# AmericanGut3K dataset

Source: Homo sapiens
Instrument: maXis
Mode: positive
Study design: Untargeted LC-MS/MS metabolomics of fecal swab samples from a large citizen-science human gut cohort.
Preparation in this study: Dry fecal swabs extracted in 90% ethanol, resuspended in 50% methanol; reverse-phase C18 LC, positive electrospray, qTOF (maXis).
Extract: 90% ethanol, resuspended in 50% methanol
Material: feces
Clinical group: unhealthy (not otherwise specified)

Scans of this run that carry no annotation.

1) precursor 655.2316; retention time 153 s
>50% | 385.2066
10-50% | 89.0590 103.0396 133.0842 156.0118 271.0310 386.2096
<10% | 87.0443 131.0706 147.0650 158.0072 163.0987 177.1128 191.0863 221.1396 235.1185 272.0311 279.1411 339.2070 367.1942 387.2070 403.2128

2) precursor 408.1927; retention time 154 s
>50% | 349.1836 408.1921
<10% | 350.1876

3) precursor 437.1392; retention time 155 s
>50% | 437.1376
<10% | 135.0287 189.0454 195.0524 214.1447 220.0280 221.0977 227.0663 227.1101 257.0958 277.0937 289.0690 312.1343 322.1187 335.1337 349.2529 350.0837 374.1290 379.1324 389.2461 435.1230 435.2215

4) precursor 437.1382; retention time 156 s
>50% | 437.1385
10-50% | 163.0270 233.0714 435.1758 435.2253
<10% | 115.0470 157.0954 196.9626 200.0640 201.0446 251.0849 267.1144 277.0998 283.2088 302.1255 308.9787 321.1434 349.1850 363.1388 375.1631 400.9143 420.1496

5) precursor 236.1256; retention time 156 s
>50% | 236.1274
10-50% | 94.0391 224.9524
<10% | 74.9184 105.0602 107.0485 131.0832 139.1088 155.9745 191.0757 193.9337 194.0473 207.0550 213.9200

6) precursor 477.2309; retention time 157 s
>50% | 477.2296
<10% | 116.0731 133.0861 177.1177 198.0719 205.1001 205.1219 210.0656 237.1490 263.1310 268.1565 307.1388 323.6555 397.1483 405.0851 405.1286 418.4408 435.0162 438.2343 441.2278 457.1795 475.2045

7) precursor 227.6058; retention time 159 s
>50% | 161.0650 205.0911
10-50% | 139.0528 145.0167 163.0271 174.0715 181.0380 183.0779 189.0411 207.0555
<10% | 100.9940 117.1127 121.0449 126.0458 141.0726 148.0561 168.0829 176.0885 182.1037 184.0744 193.1220 210.0656

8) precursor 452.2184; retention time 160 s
>50% | 393.2101 452.2186
10-50% | 394.2144

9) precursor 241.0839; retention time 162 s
>50% | 241.0827
10-50% | 126.0424 146.0407 155.0485 159.0511 161.0642 168.0500 183.0777 203.0773
<10% | 90.0535 115.0132 140.0472 147.0358 178.0543 181.0610 189.0460 190.0723 195.0017 195.0546 200.0569 232.0344 238.0392

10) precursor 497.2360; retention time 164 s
>50% | 497.2357
<10% | 115.0565 125.0696 136.0739 150.1105 178.9855 249.1104 262.1272 292.0618 302.0448 305.1054 315.1779 316.1867 335.1193 381.9752 405.1772 423.5197 454.6982 455.2523 494.2726 495.1855 495.2471

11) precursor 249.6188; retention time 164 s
>50% | 207.0535 227.1052
10-50% | 145.0166 161.0643 163.0278 174.0729 183.0778 189.0391 196.0845 205.0916 233.0698
<10% | 139.0517 167.0509 206.0947 208.0627 228.1081 229.0991 235.1864

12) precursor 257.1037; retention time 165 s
>50% | 257.1041
10-50% | 138.0321 147.0381 148.0372 160.0502 178.9987 182.0569 204.0731 205.0108 226.0869 249.0379
<10% | 89.0593 116.9633 133.0853 146.0388 147.9791 183.0583 192.0055 206.0093 234.0907 240.1958 250.0449

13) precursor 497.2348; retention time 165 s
>50% | 495.2414 497.2355
10-50% | 437.2368
<10% | 438.2348

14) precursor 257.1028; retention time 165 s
>50% | 147.0383 205.0152 257.1046
10-50% | 100.9942 101.0093 138.0309 147.0838 148.0382 149.9681 159.0464 160.0458 177.0839 178.9978 182.0595 196.0868 204.0739 226.0885 235.0860 248.0333 249.0459 251.0785
<10% | 111.0083

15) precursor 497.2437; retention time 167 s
>50% | 495.2411
10-50% | 437.2358
<10% | 438.2411 497.2431

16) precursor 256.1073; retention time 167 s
>50% | 256.1080
10-50% | 146.0417 161.0680 183.0759 227.1063
<10% | 133.0172 147.0397 152.0599 159.0507 160.0390 163.0278 174.0732 177.0525 181.0591 189.0440 190.0633 196.0818 205.0945 207.0453 235.0913 237.1103 251.0805

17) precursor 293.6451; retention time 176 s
>50% | 271.1298
10-50% | 89.0602 145.0168 163.0275 181.0358 189.0432 196.0857 205.0933 207.0535 225.0648 233.0676 249.1159 251.0791 277.0961
<10% | 139.0510 161.0669 174.0738 177.1111 183.0786 208.0599 227.1025 240.1111

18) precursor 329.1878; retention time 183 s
>50% | 89.0592
10-50% | 133.0852 134.0883 144.0775 166.0891 177.1126 188.1045 329.1839
<10% | 87.0442 90.0618 107.0719 122.0629 168.0535 178.1173 181.0616 182.0767 184.0872 210.1182 221.1453 225.0900 254.1483 283.1773

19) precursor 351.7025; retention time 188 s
>50% | 89.0594 133.0853 144.0773 166.0903
10-50% | 177.1113 188.1027 210.1171
<10% | 87.0429 90.0627 131.0702 134.0881 175.0961 178.1141 179.1161 221.1372 222.1401 232.1280 254.1412 283.1728 309.1848 331.1713 351.7036

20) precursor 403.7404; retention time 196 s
>50% | 89.0593 133.0849 166.0905 395.2266
10-50% | 103.0397 144.0769 177.1140 188.1030 210.1158 221.1384 232.1295 254.1420 384.2384 384.7390 395.7271
<10% | 90.0636 155.0959 178.1163 199.1233 243.1533 276.1557 373.2198

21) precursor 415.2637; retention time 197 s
>50% | 89.0595 133.0854
10-50% | 102.0670 124.0805 144.0769 155.0986 166.0898 177.1118 188.1025 199.1252 221.1378 243.1551 406.2533 413.2071
<10% | 87.0420 90.0622 146.0947 210.1142 232.1286 265.1651 406.7532 413.7119

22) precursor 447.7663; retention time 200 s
>50% | 89.0591 133.0855 439.2540
10-50% | 144.0773 166.0895 177.1130 188.1044 210.1162 221.1394 232.1309 254.1430 428.2631 439.7558
<10% | 87.0425 155.0979 178.1134 199.1268 243.1532 298.1691 428.7642 436.7736 440.2556

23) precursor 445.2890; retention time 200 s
>50% | 89.0594 133.0854
10-50% | 144.0771 166.0911 177.1122 188.1044 210.1183 221.1370 232.1322 243.1546 254.1419 265.1645 428.2605 428.7645 436.7776 439.2525 443.2328 443.7406
<10% | 199.1244 276.1569 439.7623 442.7199

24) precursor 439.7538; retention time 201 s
>50% | 89.0597 133.0853 166.0893
10-50% | 103.0368 144.0755 177.1124 188.1041 210.1166 232.1291
<10% | 80.0536 87.0455 90.0620 124.0804 131.0681 134.0902 147.0990 151.0663 221.1358 235.1179 261.1311 276.1572 437.2361

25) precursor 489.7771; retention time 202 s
>50% | 89.0597 133.0866
10-50% | 177.1046 208.0997 221.1362 230.1107 263.1432 318.1911 319.1635 349.1775 393.2101 436.2191 437.2361 467.2178 473.2601 478.7812 479.2427 481.2592 481.7704 487.1909 487.2496 488.2581

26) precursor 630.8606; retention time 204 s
>50% | 622.3477
10-50% | 89.0588 131.0715 133.0854 177.1138 305.1610 349.1841 393.2073 437.2317 611.3507 612.3597 619.8698 620.3712 622.8495 623.3501
<10% | 261.1387 287.1498 327.2030 375.1949 481.2725 569.3024 623.8460

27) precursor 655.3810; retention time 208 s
>50% | 341.1475
10-50% | 89.0585 133.0856 177.1130 217.0717 319.1652 644.3603 652.8625
<10% | 87.0428 95.0492 194.0818 199.0961 221.1387 283.1728 301.1579 303.1369 342.1504 371.2270 637.3170 645.3636 652.3454 653.3559

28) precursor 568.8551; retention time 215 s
>50% | 89.0598 133.0853
10-50% | 144.0769 166.0912 177.1123 188.1062 199.1272 210.1161 221.1413 243.1511 265.1671 567.2985
<10% | 87.0424 124.0818 131.0710 134.0886 232.1309 254.1469 276.1570 309.1894 560.8447 568.8591

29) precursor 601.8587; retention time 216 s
>50% | 89.0602 133.0853 601.8563
10-50% | 87.0425 166.0929 177.1125 188.1033 210.1159 221.1387 232.1284 254.1453 276.1558 582.3513 590.8659 591.3693 591.8811 593.3436 593.8488 594.3477 599.3875 599.8824
<10% | 353.2200

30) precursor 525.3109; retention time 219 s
>50% | 89.0593 133.0854
10-50% | 177.1111 221.1395 283.1733
<10% | 87.0430 90.0630 91.0481 131.0688 134.0871 155.0711 155.1004 157.0960 175.0970 239.1491 265.1605 327.2075 331.1740 371.2333 415.2489 463.2558 503.3148

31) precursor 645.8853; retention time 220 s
>50% | 645.8834
10-50% | 89.0593 124.0833 133.0850 144.0768 166.0905 177.1127 210.1179 254.1409 634.8966 635.4031 635.9036 637.3655 637.8758 643.4055 643.9099
<10% | 87.0425 131.0690 188.1029 221.1385 265.1662 569.3240

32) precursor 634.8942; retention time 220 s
>50% | 89.0596 133.0853 177.1114 633.3357
10-50% | 166.0911 188.1020 199.1283 210.1176 221.1402 243.1507 276.1534 295.6939 634.8924
<10% | 87.0431 131.0723 134.0877 144.0786 168.1091 230.1534 232.1309 265.1620 631.3625

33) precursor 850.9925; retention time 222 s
>50% | 89.0588 133.0860 850.9875
10-50% | 87.0413 177.1120 199.0994 221.1423 371.2264 437.2320 438.2521 463.2624 481.2621 525.2910 569.3118 657.3748 840.0103 840.4991 842.4847 842.9827 843.4809 848.5142 849.0116

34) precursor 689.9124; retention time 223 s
>50% | 89.0599 687.4322 687.9356 689.9117
10-50% | 131.0694 133.0846 177.1119 221.1399 678.9199 679.4250 681.4020 681.8981
<10% | 117.0918 144.0743 161.1154 166.0900 188.1044 276.1558 309.1974 364.1873 679.9390 682.3978

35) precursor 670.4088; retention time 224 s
>50% | 133.0853 177.1125
10-50% | 89.0594 199.1230 221.1380 243.1494 265.1612 667.9009 668.3972 668.8952
<10% | 87.0411 102.0682 134.0896 155.0981 254.1425 283.1648 309.1918 353.2104 416.2277 659.8938 668.3098 668.3492

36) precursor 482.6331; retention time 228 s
>50% | 89.0587 133.0851 177.1109
10-50% | 80.0548 102.0664 124.0815 131.0674 134.0851 144.0778 155.0982 166.0892 210.1167 215.1268 221.1375 309.1966
<10% | 87.0438 103.0402 111.0737 168.1082 188.1072 243.1480 394.2127

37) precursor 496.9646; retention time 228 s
>50% | 89.0595 133.0854
10-50% | 80.0541 87.0453 102.0679 124.0791 166.0922 177.1123 188.1037 199.1243 215.1279 221.1384 396.3276 414.3384 494.2925
<10% | 144.0774 155.1008 168.1059 180.1003 210.1162 232.1286 243.1485

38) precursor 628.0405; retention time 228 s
>50% | 89.0590 133.0854 177.1123
10-50% | 87.0432 134.0909 178.1162 221.1406 265.1643 303.1726 304.1698 319.1624 371.2293 393.2140 481.2688 625.3304
<10% | 113.0608 166.0896 301.1564 327.1992 468.2339 569.3192 592.3630

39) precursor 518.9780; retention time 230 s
>50% | 89.0585 133.0865 177.1119
10-50% | 80.0559 124.0795 134.0894 144.0770 166.0917 175.0982 188.1019 199.1280 210.1176 221.1381 232.1287 235.7951
<10% | 191.7684 218.1027 243.1503 276.1523 283.1727 287.1522 353.2011

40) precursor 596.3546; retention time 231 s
>50% | 343.1651 344.1725 345.1799 470.2639 593.3318
10-50% | 166.0863 211.1241 285.1602 346.1842 468.2494 469.2587 471.2708 594.3360 596.3510
<10% | 133.0826 180.1020 212.1300 271.1452 272.1501 283.1447 286.1625 303.1699

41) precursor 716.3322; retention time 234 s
>50% | 716.3322
10-50% | 299.0719 714.3165
<10% | 133.0854 148.0752 150.0914 174.0564 177.1144 191.0850 192.0684 194.1131 274.1639 275.1753 300.0779 301.0883 360.1958 386.2103 466.1592 467.1643 511.2894 592.2697 713.4214

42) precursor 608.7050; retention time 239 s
>50% | 180.1023 303.1689
10-50% | 89.0588 133.0851 177.1119 304.1746 358.1798
<10% | 80.0540 124.0771 131.0700 155.0986 164.0722 181.1007 190.1188 199.1256 221.1384 243.1505 265.1681 359.1836 484.2469 486.2631 606.3212

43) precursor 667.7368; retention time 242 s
>50% | 89.0586 133.0875 155.0987 177.1114 199.1199
10-50% | 87.0429 95.0522 131.0711 168.1064 221.1404 235.8037 243.1558 254.1377 265.1606 287.1761 294.8516 299.1526 422.2047 529.3342 635.0467 661.6529 665.0588

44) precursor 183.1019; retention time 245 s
>50% | 183.1004
10-50% | 154.0630 159.9715
<10% | 84.0794 95.0885 105.0280 109.1010 113.9641 118.9434 133.0611 137.0930 144.0025 155.0746 155.9713 165.0921

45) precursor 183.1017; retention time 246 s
>50% | 183.1033
10-50% | 81.0702 141.9586 153.0521 155.1092 159.9685
<10% | 97.9713 113.9645 115.9727 131.9741 141.0528 143.0275 150.0171 154.0613 156.1360 165.0932 165.1241 168.0970 177.9565

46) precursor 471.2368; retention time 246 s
>50% | 355.2665 371.2621 407.2287 453.2283
10-50% | 121.0992 133.0994 159.1176 215.1783 223.0762 233.1560 259.0985 271.1722 309.2554 337.2538 356.2598 365.1746 454.2328 454.2516 466.1165 468.3163 469.2401 469.3257

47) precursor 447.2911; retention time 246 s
>50% | 428.3160
10-50% | 429.3214 447.2932
<10% | 128.0700 271.2053 430.3222

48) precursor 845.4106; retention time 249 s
>50% | 339.1978 357.2061
10-50% | 203.1442 293.1933 311.2017 340.2006 358.2068 395.2556
<10% | 135.0816 147.0779 177.1261 225.1247 226.1319 227.1411 241.1207 265.1560 266.1660 269.1929 312.2038 355.2611 489.2880 569.3387

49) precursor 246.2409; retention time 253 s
>50% | 246.2430
10-50% | 124.0890
<10% | 88.0765 89.0798 95.0909 96.0886 106.0862 145.0997 148.0888 155.1119 169.1172 184.2040 204.0205 228.2352 229.2277 240.1284

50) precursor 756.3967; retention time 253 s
>50% | 756.3953
10-50% | 270.1455 280.1323 293.1913 330.1993 343.1671 344.1777 345.1776 370.1723 391.2036 395.2331 462.2372 470.2670 472.2693 506.2304 509.2135 515.3071 595.3562 712.4016 753.4221 754.3845 754.4268

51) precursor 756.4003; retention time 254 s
>50% | 756.3997
10-50% | 121.0662 150.0940 268.1326 280.1312 293.1835 299.1322 303.1762 343.1652 344.1724 345.1724 357.2111 369.1773 394.1990 445.1852 470.2628 515.2992 588.3196 593.3434 753.4351 754.3674 754.4210

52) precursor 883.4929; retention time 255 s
>50% | 881.4771 883.4941
10-50% | 508.2469 633.3286 634.3242 635.3220
<10% | 187.0976 342.1577 343.1645 344.1674 392.2240 502.2954 509.2430 517.3121 561.3124 562.3240 591.3176 631.3181 642.3932 758.4097 759.4182 880.4655

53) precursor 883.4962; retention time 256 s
>50% | 633.3313 881.4763 883.4949
10-50% | 390.2171 508.2451 510.2561 517.3126 561.3021 634.3362 642.3974 758.4194 759.4207 760.4269
<10% | 164.0708 297.1691 325.1540 343.1656 434.2093 502.2851 509.2377 635.3324 636.3558

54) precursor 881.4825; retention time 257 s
>50% | 633.3265 881.4824
10-50% | 343.1625 390.2166 508.2421 509.2493 561.3069 631.3105 634.3320 635.3353 759.4247 760.4348 879.4622
<10% | 376.1962 391.2190 436.2196 465.2245 502.2983 517.3056 632.3225 642.4060 686.3890

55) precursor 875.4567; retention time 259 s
>50% | 517.2428
10-50% | 99.0469 155.0731 181.0697 247.1538 337.2235 359.2198 375.1962 497.2363 506.2158 507.2325 508.2390 518.2426 518.6506 631.3174 632.3254 633.3262 755.3968 757.4725 775.4845 873.4588 873.5115

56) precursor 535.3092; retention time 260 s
>50% | 535.3121
10-50% | 133.0859
<10% | 89.0550 97.0643 143.0895 175.1306 177.1151 238.1463 245.1710 247.1068 249.1801 252.1588 255.1502 263.1612 272.0883 315.1930 377.2057 501.3340 517.2441 532.3472 533.3087 533.3867

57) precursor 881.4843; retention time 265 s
>50% | 633.3315 881.4753
10-50% | 357.2800 508.2448 509.2474 561.3046 631.3158 634.3303 635.3325 879.4617
<10% | 164.0731 343.1672 344.1684 376.2063 390.2281 436.2332 507.2341 510.2536 518.3195 631.2686 757.4136 759.4338

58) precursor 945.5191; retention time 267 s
>50% | 357.2784
10-50% | 358.2806 375.2947 847.5336
<10% | 155.0689 177.1209 221.1462 241.1906 279.8503 339.2688 340.2719 359.2789 375.2564 376.2950 437.2336 473.2540 483.7976 517.3268 839.3955 848.5668 866.5717 943.4466

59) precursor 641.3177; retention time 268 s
>50% | 301.1534 516.2309
10-50% | 102.0658 133.0835 146.0983 170.0831 221.1396 273.1599 275.1370 283.1481 285.1584 302.1666 328.1434 331.1688 429.1680 430.1804 431.1861 517.2300 638.3141 639.3010 641.3096
<10% | 257.1256

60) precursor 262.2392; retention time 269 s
>50% | 262.2383
10-50% | 214.2152 244.2242
<10% | 83.0882 91.0513 118.0832 121.1023 125.1296 135.1104 137.1323 192.9891 215.2052 218.1758 249.0721 254.1632

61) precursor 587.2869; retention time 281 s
>50% | 299.1398 587.2898
10-50% | 133.0880 271.1433 300.1395 585.2471
<10% | 89.0576 166.0916 199.1266 226.1950 244.0907 255.1529 301.1517 346.1888 424.2143 453.2454 455.2578 492.7335 525.2914 571.3665 584.3187 585.3077

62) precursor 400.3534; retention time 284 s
>50% | 398.3428 400.3583
<10% | 81.0681 133.9701 142.0292 147.1140 167.1115 185.1350 193.2116 233.1538 257.2174 301.2144 322.1398 343.3805 345.2240 363.2716 367.9668 385.2299 392.1539 398.2265

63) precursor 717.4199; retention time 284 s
>50% | 591.3157
10-50% | 301.1568 392.2019 404.1907 406.2135 464.2178 465.2208 466.2300 520.2838 589.3013 590.3102 592.3208 714.3885 715.3889
<10% | 283.1459 299.1347 346.1848 391.1893 393.2034 448.2253 458.8767 521.7656
